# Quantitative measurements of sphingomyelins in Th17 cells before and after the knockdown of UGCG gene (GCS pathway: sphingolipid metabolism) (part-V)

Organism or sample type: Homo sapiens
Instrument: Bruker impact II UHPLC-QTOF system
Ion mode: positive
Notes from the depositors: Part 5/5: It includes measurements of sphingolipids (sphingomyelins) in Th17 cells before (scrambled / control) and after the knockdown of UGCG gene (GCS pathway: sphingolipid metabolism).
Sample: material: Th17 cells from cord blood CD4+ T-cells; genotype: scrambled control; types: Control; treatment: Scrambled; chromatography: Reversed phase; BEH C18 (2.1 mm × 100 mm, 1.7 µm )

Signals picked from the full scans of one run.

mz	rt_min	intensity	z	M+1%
801.681	7.35	1.9e4	1	51
630.615	7.41	1.8e4	1	41
670.607	7.41	1.0e4	1	46
846.289	7.43	8.6e3	1	85
841.712	7.44	1.2e4	1	54
837.678	7.51	6.4e3	1	59
815.696	7.52	1.1e5	1	49
783.587	7.53	1.2e4	1	54
731.556	7.54	8.1e4	1	47
710.626	7.54	5.6e4	1	46
757.571	7.54	4.0e4	1	50
715.581	7.54	2.7e4	1	48
736.642	7.54	2.6e4	1	50
980.271	7.54	1.6e4	1	91
741.597	7.54	1.3e4	1	51
755.521	7.54	6.1e3	1	47
607.563	7.56	1.1e4	1	46
762.657	7.56	7.2e3	1	52
663.530	7.56	6.1e3	1	55
705.540	7.57	4.5e4	1	48
684.611	7.57	3.8e4	1	46
689.566	7.57	1.4e4	1	45
383.329	7.67	6.6e3	1	29
737.548	7.68	7.5e3	1	45
699.593	7.68	6.0e3	1	43
785.602	7.78	3.7e4	1	51
764.673	7.78	2.6e4	1	54
632.631	7.78	1.6e4	1	47
769.628	7.78	1.1e4	1	56
672.624	7.78	8.7e3	1	39
811.618	7.80	7.0e3	1	58
759.587	7.81	1.0e5	1	50
738.658	7.81	8.5e4	1	50
743.613	7.81	3.7e4	1	52
783.553	7.82	1.0e4	1	52
901.643	7.83	9.5e3	1	68
925.608	7.84	4.3e4	1	64
863.687	7.84	2.1e4	1	64
885.669	7.84	8.3e3	1	56
733.571	7.85	6.7e4	1	54
712.642	7.85	6.0e4	1	47
717.597	7.85	2.1e4	1	50
347.278	7.90	2.1e4	-	-
368.257	7.95	7.5e4	-	-
286.218	7.95	1.9e4	1	23
385.234	7.96	1.1e4	-	-
304.228	7.98	1.5e4	-	-
369.260	7.99	1.8e4	-	-
386.230	7.99	6.1e3	-	-
408.197	8.02	1.7e4	-	-
346.275	8.03	8.5e4	-	-
839.649	8.03	8.6e3	1	60
813.634	8.04	2.0e4	1	58
792.705	8.04	1.4e4	1	55
410.196	8.04	9.2e3	-	-
797.660	8.04	6.2e3	1	57
787.619	8.05	4.7e4	1	51
766.689	8.05	3.8e4	1	50
771.644	8.05	1.6e4	1	53
761.603	8.09	4.3e4	1	53
740.674	8.09	3.7e4	1	49
745.628	8.09	1.3e4	1	48
719.592	8.18	1.5e4	1	45
919.708	8.18	1.1e4	1	64
898.780	8.19	7.6e3	1	63
703.618	8.19	7.5e3	1	46
893.695	8.22	8.9e3	1	66
872.766	8.22	7.6e3	1	55
846.750	8.23	1.5e4	1	59
867.679	8.24	1.9e4	1	60
841.664	8.26	3.9e4	1	58
820.735	8.26	3.3e4	1	62
825.691	8.26	1.1e4	1	52
815.649	8.28	4.9e4	1	54
794.720	8.28	4.2e4	1	53
799.675	8.28	1.4e4	1	49
789.633	8.31	3.8e4	1	52
768.704	8.31	3.2e4	1	51
773.659	8.31	9.9e3	1	51
829.665	8.39	8.3e3	1	56
808.736	8.40	6.7e3	1	56
855.680	8.41	6.1e3	-	-
921.726	8.42	2.0e4	1	63
900.797	8.42	1.6e4	1	67
803.649	8.43	7.8e3	1	53
782.720	8.44	7.4e3	1	49
895.710	8.45	2.6e4	1	60
575.501	8.45	7.3e3	1	46
879.737	8.45	6.7e3	1	62
874.781	8.46	2.4e4	1	60
305.033	8.47	6.0e3	-	-
869.695	8.48	5.3e4	1	56
853.721	8.48	1.5e4	1	56
848.766	8.49	5.1e4	1	60
822.751	8.52	7.7e4	1	56
843.680	8.52	7.1e4	1	56
827.706	8.52	2.1e4	1	58
867.645	8.53	6.3e3	1	60
252.908	8.55	6.1e3	-	-
796.736	8.56	5.4e4	1	54
817.665	8.56	5.3e4	1	53
801.690	8.57	1.6e4	1	53
254.906	8.61	6.1e3	-	-
857.696	8.64	7.6e3	1	60
836.766	8.65	7.2e3	1	57
923.741	8.68	3.9e4	1	62
902.812	8.68	3.8e4	1	67
907.767	8.68	1.1e4	1	63
810.751	8.69	9.7e3	1	57
831.680	8.69	8.7e3	1	56
876.797	8.72	5.5e4	1	59
897.726	8.72	5.1e4	1	61
881.753	8.73	1.4e4	1	59
850.782	8.77	8.2e4	1	57
871.711	8.77	7.3e4	1	58
855.737	8.77	2.1e4	1	60
824.766	8.83	7.6e4	1	54
845.696	8.83	6.8e4	1	56
829.722	8.83	1.9e4	1	58
829.703	8.92	6.0e3	1	58
803.686	8.97	6.8e3	1	55
537.522	8.97	6.2e3	1	33
904.828	9.00	6.6e4	1	61
369.350	9.00	6.4e4	1	32
925.757	9.00	5.2e4	1	66
909.783	9.00	2.1e4	1	59
663.545	9.00	1.3e4	1	42
450.244	9.01	2.3e4	1	29
899.742	9.06	3.1e4	1	61
878.813	9.06	3.1e4	1	62
883.768	9.06	9.0e3	1	62
873.727	9.13	4.0e4	1	56
852.798	9.13	3.6e4	1	59
857.752	9.13	1.1e4	1	57
857.733	9.22	7.2e3	1	59
537.522	9.30	9.9e3	1	37
831.716	9.31	1.2e4	1	57
906.844	9.38	1.2e4	1	67
927.772	9.39	1.6e4	1	61
901.757	9.47	1.3e4	1	60
880.829	9.47	1.1e4	1	64
929.788	9.86	6.3e3	1	60
235.911	11.16	1.6e4	-	-
233.913	13.90	1.7e4	-	-
330.265	15.03	1.1e4	-	-
328.264	15.12	2.3e5	1	24
426.278	15.14	3.0e4	1	27
256.298	15.14	1.4e4	1	22
242.923	15.14	7.4e3	-	-
226.949	15.15	2.1e4	-	-
311.886	15.15	8.1e3	1	29
362.923	15.15	6.9e3	-	-
447.860	15.15	6.8e3	1	19
379.873	15.15	6.8e3	1	16
410.304	15.17	4.3e4	1	32
239.886	15.33	6.8e3	-	-
229.891	15.34	1.3e4	-	-
241.885	15.34	6.7e3	-	-
252.907	15.34	2.2e4	1	7
231.889	15.34	1.2e4	-	-
